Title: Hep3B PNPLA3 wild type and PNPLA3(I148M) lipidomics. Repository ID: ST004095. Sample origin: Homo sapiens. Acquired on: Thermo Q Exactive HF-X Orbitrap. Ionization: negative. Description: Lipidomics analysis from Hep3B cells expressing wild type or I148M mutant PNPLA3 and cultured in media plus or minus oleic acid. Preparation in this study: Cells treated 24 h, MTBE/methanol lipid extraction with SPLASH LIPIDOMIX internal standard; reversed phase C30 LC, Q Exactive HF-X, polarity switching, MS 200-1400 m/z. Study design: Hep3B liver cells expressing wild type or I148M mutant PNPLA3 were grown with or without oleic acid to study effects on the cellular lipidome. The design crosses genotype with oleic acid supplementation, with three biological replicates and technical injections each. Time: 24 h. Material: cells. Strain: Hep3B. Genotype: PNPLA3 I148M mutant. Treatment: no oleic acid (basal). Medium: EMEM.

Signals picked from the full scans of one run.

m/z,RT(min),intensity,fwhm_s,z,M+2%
896.4670,9.57,5.8e4,19,1,-
818.5548,9.57,4.3e4,15,-,-
783.5017,9.59,6.3e4,12,-,-
632.3909,9.59,5.2e4,8,-,-
1363.0382,9.59,4.4e4,16,-,-
890.4487,9.59,3.9e4,6,-,-
804.5299,9.59,3.5e4,6,-,-
706.4670,9.59,3.4e4,8,-,-
721.5505,9.60,2.1e5,13,1,-
828.4795,9.60,1.9e5,7,1,-
786.5300,9.60,1.1e5,18,1,-
737.5800,9.60,5.0e4,30,-,-
765.5278,9.60,4.4e4,6,-,-
964.4533,9.60,4.3e4,7,-,-
398.3720,9.60,3.4e4,16,-,-
733.5040,9.62,1.8e5,8,1,-
780.5183,9.62,1.0e5,14,1,-
778.4641,9.62,7.8e4,6,1,-
792.5403,9.62,7.6e4,14,1,-
430.0691,9.62,4.7e4,29,-,-
356.1439,9.62,4.2e4,20,-,-
783.5866,9.64,4.2e4,18,-,-
730.5032,9.64,4.0e4,9,-,-
481.4625,9.65,5.5e4,36,-,-
978.4921,9.65,4.9e4,14,-,-
229.1443,9.65,4.1e4,7,-,-
1028.5070,9.66,5.0e4,4,-,-
904.4867,9.66,3.8e4,9,-,-
215.1285,9.66,3.5e4,22,-,-
842.5163,9.68,2.4e5,22,1,-
777.5392,9.68,1.9e5,28,-,-
910.5044,9.68,9.0e4,8,-,-
813.5496,9.68,7.3e4,11,-,-
960.5199,9.68,6.9e4,7,-,-
825.5022,9.68,4.6e4,5,-,-
758.4996,9.68,4.0e4,8,-,-
894.5375,9.68,3.8e4,9,-,-
1019.2208,9.70,5.4e4,10,1,93
951.2345,9.71,1.7e5,6,1,94
871.5337,9.71,9.0e4,9,-,-
223.0280,9.71,5.7e4,7,-,-
715.5112,9.73,1.2e5,13,-,-
854.4952,9.73,1.1e5,7,-,-
573.4160,9.74,1.5e5,8,1,-
1061.4815,9.74,1.4e5,4,-,-
243.1599,9.74,5.9e4,3,-,-
211.0973,9.74,4.2e4,9,-,-
1716.0432,9.75,2.3e5,4,1,-
214.5152,9.75,1.9e5,23,-,-
864.8840,9.75,1.3e5,4,-,-
850.2468,9.75,1.2e5,4,-,-
1587.0486,9.75,1.0e5,5,1,-
693.4715,9.77,3.1e5,5,1,-
993.4933,9.77,2.8e5,6,1,-
473.2824,9.77,2.1e5,14,1,-
763.6039,9.77,2.0e5,22,-,-
793.5034,9.77,1.8e5,7,1,-
244.9852,9.77,1.5e5,88,-,-
987.4766,9.77,1.4e5,6,1,-
681.6151,9.77,1.3e5,12,-,-
1546.0702,9.77,1.1e5,6,1,-
765.5762,9.77,8.1e4,12,-,-
214.3795,9.77,8.1e4,5,-,-
842.5565,9.77,7.7e4,10,-,-
744.5961,9.77,7.5e4,17,-,-
775.6173,9.77,6.1e4,15,-,-
813.5601,9.77,4.6e4,14,-,-
1339.7352,9.79,1.8e5,6,1,-
794.5562,9.79,1.8e5,10,1,-
820.5173,9.79,1.6e5,14,-,-
1225.7431,9.79,1.3e5,12,1,44
727.6000,9.79,1.1e5,11,-,-
302.8319,9.79,7.1e4,16,-,-
285.2071,9.79,6.0e4,28,-,-
297.1621,9.79,6.0e4,19,-,-
804.4801,9.80,2.6e5,7,1,-
747.6165,9.80,2.1e5,17,-,-
1742.0567,9.80,1.3e5,4,-,-
743.5956,9.80,9.4e4,13,-,-
861.5922,9.80,4.2e4,11,-,-
816.6075,9.81,1.1e5,14,-,-
883.0626,9.81,8.0e4,9,-,-
482.3356,9.81,6.4e4,10,-,-
210.8836,9.81,5.2e4,27,-,-
1613.0611,9.81,5.1e4,7,-,-
315.2540,9.81,4.9e4,12,-,-
329.2335,9.81,4.5e4,9,-,-
900.5766,9.83,2.9e5,19,1,27
339.1998,9.83,9.8e4,45,-,-
220.8838,9.83,5.1e4,9,-,-
595.3253,9.83,4.5e4,12,-,-
859.5852,9.84,1.9e5,15,-,-
761.5230,9.84,1.4e5,9,-,-
884.4369,9.84,9.6e4,10,-,-
743.6349,9.84,8.1e4,17,-,-
846.5290,9.84,5.3e4,13,-,-
239.1287,9.84,4.9e4,12,-,-
1768.0736,9.86,1.5e5,6,1,54
829.5923,9.86,1.1e5,12,1,-
875.9338,9.86,9.9e4,6,-,-
